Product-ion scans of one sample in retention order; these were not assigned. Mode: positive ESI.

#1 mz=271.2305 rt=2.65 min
strong (>30%): 168.0086
medium (5-30%): 98.9765 102.8564 128.9525 149.0648 161.1350 180.2336 181.9879 199.1382 225.1682 230.1425 231.9235 253.1615 253.1969

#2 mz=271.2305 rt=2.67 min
strong (>30%): 235.1512 253.2083
medium (5-30%): 113.1245 155.1306 157.0678 159.0738 197.1472 199.1838 225.1658 229.2161 239.2271 243.1986 243.9931 254.0728

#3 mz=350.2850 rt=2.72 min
strong (>30%): 160.1877 174.0922 176.1088 206.1195 234.1157 240.1890 275.2227 290.1794 316.9566 318.1725 323.1899 335.8294 336.1799 346.7387

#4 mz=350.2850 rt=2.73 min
strong (>30%): 290.1352 292.2740 332.2203
medium (5-30%): 234.1057 287.1292 290.9839 294.2691 296.2814 301.7530 305.2791 314.3349 315.1684 318.1290 333.3006

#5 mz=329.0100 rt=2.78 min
strong (>30%): 98.9853
medium (5-30%): 174.9940
weak (<5%): 127.1133 140.1451 142.1605 158.1557 170.1557 172.1702 176.9911 245.1167 268.2662 311.3074

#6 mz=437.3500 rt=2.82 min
strong (>30%): 392.3794 419.2238
medium (5-30%): 191.0487 254.2724 275.2567 323.0084 324.9022 374.3592 383.4585 391.3222 407.3813 420.1992 427.9246 428.7786

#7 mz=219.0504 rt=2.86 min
strong (>30%): 140.9685 201.1039
medium (5-30%): 107.0885 137.1600 144.9919 159.0709 163.1078 177.1500 178.1122 191.0025
weak (<5%): 71.1027 109.0504 147.1453 151.0922

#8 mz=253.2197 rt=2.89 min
strong (>30%): 235.1448
medium (5-30%): 127.0812 141.0797 174.9158 177.0252 179.0883 207.1810 217.2138
weak (<5%): 97.1204 137.1128 195.0733 197.0418 211.1028 236.1163

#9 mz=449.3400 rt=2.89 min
strong (>30%): 393.0909
medium (5-30%): 109.0777 260.9943 337.0272
weak (<5%): 108.0867 108.0904 272.2470 338.2097 355.1237

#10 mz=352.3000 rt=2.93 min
strong (>30%): 278.2667 289.2312 293.2102 294.3019 307.2164 334.3481 335.2508
medium (5-30%): 131.1037 208.2532 282.2007 292.2089 316.1035 317.2222 323.2549

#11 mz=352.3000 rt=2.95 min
strong (>30%): 289.2621 334.2675 335.2925
medium (5-30%): 140.9235 162.1542 271.1817 275.2890 292.2406 294.3031 296.1439 307.2549 319.9973 321.2296 324.2213

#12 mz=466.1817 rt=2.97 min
strong (>30%): 434.1187 449.1878
medium (5-30%): 259.1125 385.2103 388.1957 403.1846 410.0924 421.2211 448.1853
weak (<5%): 260.0550 393.0917 404.0602 408.3168 437.3030

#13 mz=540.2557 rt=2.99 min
strong (>30%): 387.1972 409.1220 433.1588 465.1855 495.1959
medium (5-30%): 331.1345 369.1868 377.0955 439.1326
weak (<5%): 179.0471 181.0282 201.1041 313.1236 419.0352

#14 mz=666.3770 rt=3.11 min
strong (>30%): 509.1903 621.3167
medium (5-30%): 271.2076 279.1168 335.1794 565.2546
weak (<5%): 174.1427 223.0544 288.7217 393.0974 453.1294 520.5574 582.8928 642.3334

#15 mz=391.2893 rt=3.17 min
strong (>30%): 113.1097 148.9984 279.1302
medium (5-30%): 167.0127 261.1385
weak (<5%): 280.1175 346.1351 373.3025 374.2445

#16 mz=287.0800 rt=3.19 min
strong (>30%): 177.0431 269.2090
medium (5-30%): 187.0532 224.9602 226.9330 241.2288 270.1592
weak (<5%): 175.0250 215.0959 229.1716 245.1802 257.0504 259.1797 271.0775

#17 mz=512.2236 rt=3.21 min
strong (>30%): 449.3220 494.2656 495.3443
medium (5-30%): 323.2956 387.4250 467.2327 469.1222 469.9705 477.4959 484.3097 488.9169 496.9007 503.2972 504.2348

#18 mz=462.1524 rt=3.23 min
strong (>30%): 445.1984
medium (5-30%): 417.3519 433.2532 444.2983 453.1031
weak (<5%): 227.1447 325.3516 366.9655 399.2532 415.3033 419.2253 430.2714 431.4503 434.3546

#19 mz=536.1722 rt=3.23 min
strong (>30%): 149.0465 281.0542 299.0651
medium (5-30%): 167.0573 221.0864 223.0655 225.0454 239.0968 344.9801 359.0323 415.0414
weak (<5%): 326.9669 341.0212 355.0751

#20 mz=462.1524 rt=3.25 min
strong (>30%): 445.2539
medium (5-30%): 293.1906 381.2701 399.4201 401.2859 417.3209 419.0120 424.5040 427.2404 433.1741 446.2146 452.9063
weak (<5%): 313.3368 390.9154

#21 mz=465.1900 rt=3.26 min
strong (>30%): 213.0546 259.0159 331.1342 377.0954 387.1974 433.1587
medium (5-30%): 117.0113 195.0437 369.1870 409.1223 447.1750 465.1840
weak (<5%): 321.0328 409.0684

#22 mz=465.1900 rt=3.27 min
strong (>30%): 387.1618 409.0720 433.0979
medium (5-30%): 212.9980 258.9202 331.2156
weak (<5%): 377.0956 408.1965 420.2603 433.7260 436.1372 447.1472 448.0865 456.0166

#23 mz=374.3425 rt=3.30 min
strong (>30%): 311.2592 329.1373
medium (5-30%): 264.2182 301.1820 337.9719 339.1611 356.2265 357.2395 358.0846 360.1924
weak (<5%): 312.3398 318.2919 330.2655 342.2653

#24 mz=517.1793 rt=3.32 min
strong (>30%): 517.1788
medium (5-30%): 409.1795 455.1408
weak (<5%): 487.1675

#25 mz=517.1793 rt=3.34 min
strong (>30%): 409.2466 455.1483 487.2917 517.1793
medium (5-30%): 410.2076 499.2695 508.9982
weak (<5%): 456.0672 473.3903 482.2284 488.1854 498.4212 500.4514 508.2675

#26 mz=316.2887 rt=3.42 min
strong (>30%): 99.8815 131.1737 189.1293 238.0440 270.2849 275.1658 298.1638 301.6985

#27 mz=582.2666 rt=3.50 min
strong (>30%): 331.1343 369.1870 377.0960 387.1976 409.1221 433.1591 465.1861
medium (5-30%): 181.0282 313.1243 439.1321 495.1974
weak (<5%): 283.1129 337.0258 447.1771

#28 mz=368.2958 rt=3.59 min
strong (>30%): 198.1146 350.1989
medium (5-30%): 142.0511 181.0278 290.1788 318.1736
weak (<5%): 103.9296 147.1171 220.7898 233.7774 285.0522 332.2014 338.2714 368.2960

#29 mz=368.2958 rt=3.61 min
strong (>30%): 350.1815 351.2590
medium (5-30%): 181.0754 198.0339 290.2799 305.0949 310.1983 322.1037 323.2648 327.0762 332.2509 336.2900 337.0735 338.3112

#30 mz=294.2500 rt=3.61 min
strong (>30%): 277.2197
medium (5-30%): 249.2242 259.2088
weak (<5%): 165.1297 231.2134 241.1976 276.2357

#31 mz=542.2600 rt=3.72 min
strong (>30%): 435.1640 467.1913 497.2016
medium (5-30%): 333.1401 371.1933 379.1012 388.2005 389.2032 410.1262 411.1273 434.1608 441.1393 466.1890 496.1993

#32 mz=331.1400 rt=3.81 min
strong (>30%): 98.9854 108.0456 175.0173 231.0806 275.0709
medium (5-30%): 101.0610 148.9894 174.9947 176.9913 227.0491
weak (<5%): 181.0284 238.0524 252.9969 313.1234

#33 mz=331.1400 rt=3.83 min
strong (>30%): 174.8825 231.0984 252.9585 254.9196 275.0013
medium (5-30%): 108.0811 149.0477 176.9810 227.1142 231.9986 276.0339 313.0317 314.0087 322.2099

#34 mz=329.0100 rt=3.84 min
strong (>30%): 98.9854
medium (5-30%): 174.9942 176.9911 253.0002
weak (<5%): 245.1160 251.0018 268.2674

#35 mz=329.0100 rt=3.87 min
strong (>30%): 250.9712 252.9680
medium (5-30%): 174.9569 177.0077 311.1479
weak (<5%): 187.1530 210.1691 268.3266 269.2428 273.1607 285.0017 293.1022 299.1865 312.1225

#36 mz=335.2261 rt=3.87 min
strong (>30%): 317.2623
medium (5-30%): 149.0250
weak (<5%): 121.0292 133.0124 158.0335 159.1555 185.8132 199.8947 222.0177 241.0527 280.2764 303.1168 316.2751

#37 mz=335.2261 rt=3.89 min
strong (>30%): 205.0411 317.2206
medium (5-30%): 148.9619 223.0137 290.2304 326.2993
weak (<5%): 195.1211 207.2211 233.1630 251.2351 261.0273 277.1642 289.1837 318.2737

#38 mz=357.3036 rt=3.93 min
strong (>30%): 245.0481 294.1915 312.2484 339.0980 340.1071
medium (5-30%): 115.0382 133.0368 195.0919 243.2035 267.0162 268.9631 299.1302 300.9770 310.3061

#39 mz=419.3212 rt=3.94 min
strong (>30%): 189.0332 245.0966
medium (5-30%): 149.0251 301.1603
weak (<5%): 140.0147 149.1681 152.9955 200.1851 231.8512 366.3668 409.9414

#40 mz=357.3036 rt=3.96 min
strong (>30%): 245.1816 312.2666 339.1667 340.1694
medium (5-30%): 115.0081 132.9863 202.1256 267.2854 269.1198 294.2193 297.2472 311.1286 316.2396 341.0335

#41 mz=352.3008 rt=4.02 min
strong (>30%): 294.2391 307.1846 334.2944 335.2667
medium (5-30%): 97.0813 99.1005 231.0817 266.3024 282.1546 289.2342 291.0640 292.2159 324.1251 325.1036

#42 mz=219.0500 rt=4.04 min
strong (>30%): 141.0103
medium (5-30%): 137.0582 145.1009 177.9556 201.2097
weak (<5%): 163.1958 175.1805 191.0636 217.2022

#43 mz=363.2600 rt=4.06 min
strong (>30%): 149.0220 247.1073
medium (5-30%): 265.0692 317.3753 318.3679 321.1329 345.1567 346.1691
weak (<5%): 195.1128 239.2485 301.2644 316.3447 332.3848 335.1940

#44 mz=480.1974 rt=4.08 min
strong (>30%): 463.1767
medium (5-30%): 369.2498 424.1575 425.2765 451.1517
weak (<5%): 393.2575 417.3119 423.0968 435.2719 439.1393 452.2327 462.3037 464.1247 471.7368

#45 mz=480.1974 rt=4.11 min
strong (>30%): 424.1032 451.1871 463.2338
medium (5-30%): 369.2431 425.1601 462.1466 464.2784
weak (<5%): 395.0880 407.1939 422.3404 433.2352 445.3122 448.6854 471.5219

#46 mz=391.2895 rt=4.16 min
strong (>30%): 148.9790 279.1378
medium (5-30%): 167.1105 261.2127 373.1280
weak (<5%): 346.1794 349.1876 359.2925

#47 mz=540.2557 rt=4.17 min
strong (>30%): 387.1976 433.1589 465.1856 495.1961
medium (5-30%): 331.1343 369.1868 377.0959 409.1223 439.1329
weak (<5%): 179.0488 181.0280 283.1118 313.1227 447.1732

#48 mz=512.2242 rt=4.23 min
strong (>30%): 495.2209 503.2731
medium (5-30%): 395.3075 399.2823 442.3241 449.4491 467.2822 470.1890 477.3562 478.1046 481.1969 488.2670 494.2576 504.1035

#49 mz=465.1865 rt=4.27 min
strong (>30%): 387.2029 409.1114 433.1524
medium (5-30%): 213.0708 258.9914
weak (<5%): 331.2146 377.1818 388.1820 420.4049 434.0418 436.2599 447.2263 448.2290 453.5251

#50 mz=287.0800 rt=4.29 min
strong (>30%): 177.0165
medium (5-30%): 213.1161 222.9763 225.0026 241.2533 243.2310 269.2151 270.2030 277.8423
weak (<5%): 187.0706 188.9651 231.1709 251.0992 259.2203

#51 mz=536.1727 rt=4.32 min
strong (>30%): 149.0465 281.0544 299.0651 415.0413
medium (5-30%): 167.0572 221.0862 223.0657 239.0972 341.0224 344.9802 359.0321
weak (<5%): 225.0449 326.9668 355.0728

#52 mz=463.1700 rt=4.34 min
strong (>30%): 407.1065 463.1694
medium (5-30%): 275.0110 351.0432
weak (<5%): 147.0220 147.1183 165.0332 177.0336 181.0282 257.0017 377.0926

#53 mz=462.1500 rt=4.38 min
strong (>30%): 407.0805 445.1346
medium (5-30%): 399.3258 417.2598 430.3528 433.1938 434.2090 444.1949 453.4525
weak (<5%): 298.8969 304.2701 381.1664 408.6612 418.1508

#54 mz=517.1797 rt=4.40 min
strong (>30%): 517.1787
medium (5-30%): 409.1794 455.1410
weak (<5%): 410.1880 487.1675

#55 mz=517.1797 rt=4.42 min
strong (>30%): 409.1490 455.1205 487.2118 499.1137 500.2060
medium (5-30%): 410.2614 454.3722 456.2803 472.2893 484.2668 485.5426 488.1631 507.9081 508.9310

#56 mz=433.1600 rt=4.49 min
strong (>30%): 320.9331 377.0553
medium (5-30%): 322.9434 347.1252 388.2501 415.0532 416.1232
weak (<5%): 146.9453 209.0752 227.0450 344.9972 378.1162 397.1241 401.2000

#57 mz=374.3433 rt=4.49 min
strong (>30%): 108.0455
medium (5-30%): 98.9855 99.0673 128.9538 142.1115 162.8637 173.1843 255.2340 280.0775 360.9699

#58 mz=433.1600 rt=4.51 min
strong (>30%): 320.9022 322.8370 377.0787
medium (5-30%): 208.8999 210.9167 318.8867 347.0848 415.2663 416.2597
weak (<5%): 147.1130 321.9241 323.9055 378.0660 388.0120

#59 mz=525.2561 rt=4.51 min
strong (>30%): 463.1691 480.1963
medium (5-30%): 369.1869 424.1328
weak (<5%): 164.0485 181.0279 194.0605 239.0484 283.1104 313.1234 407.1078 469.1221

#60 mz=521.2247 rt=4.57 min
strong (>30%): 463.2761 503.1776 504.2904
medium (5-30%): 402.2323 416.3162 461.1973 476.2262 486.2842 505.2253 513.2802
weak (<5%): 449.6759 465.2565 473.2023 485.3144

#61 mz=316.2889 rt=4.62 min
strong (>30%): 298.1685 307.3407
medium (5-30%): 271.1610 280.2463 299.1988
weak (<5%): 170.1031 243.0393 244.1834 257.1276 259.3111 269.8988 281.1870 284.0648 308.0781

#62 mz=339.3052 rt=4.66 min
strong (>30%): 330.9227
medium (5-30%): 127.0225 134.0463 230.7967 256.1318 291.2443 316.8603 331.9177 333.0392

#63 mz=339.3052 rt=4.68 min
strong (>30%): 276.1633 294.2169 321.2105 322.1117
medium (5-30%): 254.0851 267.2073 279.2109 283.0784 295.0067 297.3473 303.1649 304.1585 307.2057 309.2445

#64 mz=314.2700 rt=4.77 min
strong (>30%): 202.9233 255.8918
medium (5-30%): 128.9542 178.7822 195.1015 202.1452 244.8067 252.3103 261.2233 273.9016 279.2365 296.2614

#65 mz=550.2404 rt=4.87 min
strong (>30%): 433.2064 463.2465 494.1142 505.2763 532.2595 533.1604
medium (5-30%): 369.1871 387.2103 449.2937 451.3076 504.4134 506.3780 508.2842 541.1138

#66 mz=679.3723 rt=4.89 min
strong (>30%): 584.0287 633.2100 661.2890 668.5164 671.0003
medium (5-30%): 281.0313 350.2282 493.1615 579.4581 586.3447 595.1127 635.4304 639.4339 647.3961

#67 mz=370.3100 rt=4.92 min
strong (>30%): 293.0797 307.0833 314.2137 325.2463 352.1403 353.2769
medium (5-30%): 197.1164 247.3124 253.1357 312.2825 324.3007 328.1816 334.3310 338.2183

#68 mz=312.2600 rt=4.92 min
strong (>30%): 277.2193 294.2462 295.2299
medium (5-30%): 123.1185 241.1979 253.8936 258.1808 259.2070 312.2622
weak (<5%): 165.1303 240.1684 249.2234 271.9032 276.2348

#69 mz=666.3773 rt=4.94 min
strong (>30%): 509.1903 621.3167
medium (5-30%): 215.1453 223.0542 271.2084 279.1172 335.1802 433.1587 453.1274 565.2536
weak (<5%): 147.1180 193.0432 377.0955 397.0637

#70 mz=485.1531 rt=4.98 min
strong (>30%): 455.1496
medium (5-30%): 427.3310 449.4033 467.3368 468.4694
weak (<5%): 373.2196 391.4542 412.1980 422.3718 429.1665 440.2237 450.3853 456.2228 476.4472

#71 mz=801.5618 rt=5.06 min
strong (>30%): 219.1040
medium (5-30%): 203.0749 727.9055 728.5632 783.4249 784.4733
weak (<5%): 503.7757 559.8015 560.5165 672.3098 716.8438 739.4255 743.7002 790.9923

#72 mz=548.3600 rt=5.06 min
strong (>30%): 447.2346 503.2978 548.3574
medium (5-30%): 375.1765 391.1715 409.1820 431.2395 465.2463 521.3091
weak (<5%): 114.0567 342.0535 417.1642 429.2228 485.2849

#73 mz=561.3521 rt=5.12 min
strong (>30%): 417.2312 531.2024 543.3270 544.4407
medium (5-30%): 465.5577 477.3927 497.5116 498.3169 501.2752 503.5107 505.2133 532.3293 550.3948 552.3065

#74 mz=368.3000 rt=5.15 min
strong (>30%): 198.1148 350.1995
medium (5-30%): 111.1219 116.8596 149.1271 188.8195 206.0056 224.9517 236.1792 252.9883 253.9840 308.8147 332.2215

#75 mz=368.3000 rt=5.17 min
strong (>30%): 323.1268 327.1650 350.2388 351.2887
medium (5-30%): 198.0608 250.1660 290.1948 292.3126 304.0885 305.1656 308.2990 309.3184 310.2355 336.2500

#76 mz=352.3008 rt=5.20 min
strong (>30%): 117.0113 118.0146 147.0222 148.0258 322.0362
medium (5-30%): 165.0329 175.0169 176.0203 177.0328 178.0362 228.0508 292.0268 324.0538 325.1386

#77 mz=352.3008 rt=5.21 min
strong (>30%): 294.1878 307.1952 334.1638 335.1688
medium (5-30%): 254.2104 279.2737 282.2127 289.1523 292.1721 295.0656 296.1879 306.3318 317.2410 343.0261

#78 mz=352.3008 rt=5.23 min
strong (>30%): 294.2378 307.1576 334.2049 335.1495
medium (5-30%): 271.3029 282.1967 289.1723 296.1442 306.1333 322.0845 324.2291
weak (<5%): 222.0917 308.2807 343.8281

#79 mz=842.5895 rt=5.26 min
strong (>30%): 787.4113 807.9725 824.9215 826.0718
medium (5-30%): 412.3378 430.0794 504.3060 524.3098 566.6052 720.9680 766.7941 784.3314 786.7472 812.7465

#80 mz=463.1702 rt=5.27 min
strong (>30%): 407.1068 463.1693
medium (5-30%): 275.0112 351.0431
weak (<5%): 117.0112 147.0217 147.1185 177.0330 321.0330 377.0959

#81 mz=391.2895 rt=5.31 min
strong (>30%): 113.0551 148.9944 279.1356
medium (5-30%): 167.0090 261.0978 328.0475 345.2811 346.2612 359.1836 373.2303 374.2321
weak (<5%): 331.1992 360.4395 382.3362

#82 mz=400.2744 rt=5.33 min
strong (>30%): 299.0983 300.1736 323.2276 355.3189 382.2650
medium (5-30%): 199.0434 200.0579 256.2196 267.1386 311.2549 337.2798 368.2807 383.2159 383.9730

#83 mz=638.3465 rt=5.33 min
strong (>30%): 582.2520
medium (5-30%): 283.2666 393.0906 394.0951 453.1733 525.1883 526.1896 581.2505
weak (<5%): 101.9050 281.8001 311.3009 490.5108 541.9797 553.9539

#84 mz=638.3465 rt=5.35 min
strong (>30%): 582.2912
medium (5-30%): 581.3442 621.3659
weak (<5%): 439.4403 493.1923 508.2998 526.4294 550.3847 564.4570 578.1846 583.4331 594.0803 596.2818 619.9272

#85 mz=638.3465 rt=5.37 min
strong (>30%): 582.2385
medium (5-30%): 581.2230 597.7604 620.3387 621.3071
weak (<5%): 283.3054 311.2248 453.0883 495.2812 583.2245 595.2853 596.2943 603.3470 623.2584

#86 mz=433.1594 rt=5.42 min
strong (>30%): 279.1129 321.0117 377.1007
medium (5-30%): 215.1348 223.0359 244.9831 335.2151
weak (<5%): 147.1169 159.0217 187.1368 189.1380 205.0095 226.9699 271.2603

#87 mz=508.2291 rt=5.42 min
strong (>30%): 387.1976 407.1073 433.1587 463.1684 465.1860
medium (5-30%): 277.8753 331.1353 352.7234 377.0973 479.2018 508.2285
weak (<5%): 237.9365 251.9930 293.9130

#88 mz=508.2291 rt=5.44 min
strong (>30%): 463.1495 465.1654
medium (5-30%): 453.1517 479.2479 490.4484
weak (<5%): 272.8273 387.1652 433.3517 445.3764 451.4956 452.3012 464.1844 476.3749 489.6528

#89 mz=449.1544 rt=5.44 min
strong (>30%): 337.0267 393.0854
medium (5-30%): 162.0335 260.9954 392.1069 393.1273 449.1494
weak (<5%): 109.0772 147.1192 163.0379 164.8204 260.0096 336.0384 414.0667

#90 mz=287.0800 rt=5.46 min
strong (>30%): 177.0696 287.0842
medium (5-30%): 116.0543 224.9684
weak (<5%): 97.0062 98.9853 111.0218 125.0013 160.9784 162.9753 222.9712 226.2192

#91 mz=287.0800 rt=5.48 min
strong (>30%): 177.0270 269.0576
medium (5-30%): 116.0996 217.1490 224.9978 226.2059 241.2491 244.2705 245.2165 255.1873 270.1512
weak (<5%): 222.9693 227.1841 243.1981

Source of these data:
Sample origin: Mus musculus
Instrument: LTQ Orbitrap Velos
Preparation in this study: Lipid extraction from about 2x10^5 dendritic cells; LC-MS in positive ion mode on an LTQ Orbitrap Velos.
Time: 24 h
Method: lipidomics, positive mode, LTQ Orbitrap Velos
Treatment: mock inoculum
Material: dendritic cells
Project: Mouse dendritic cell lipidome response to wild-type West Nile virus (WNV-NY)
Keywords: omics, proteomics, West Nile virus
Accession: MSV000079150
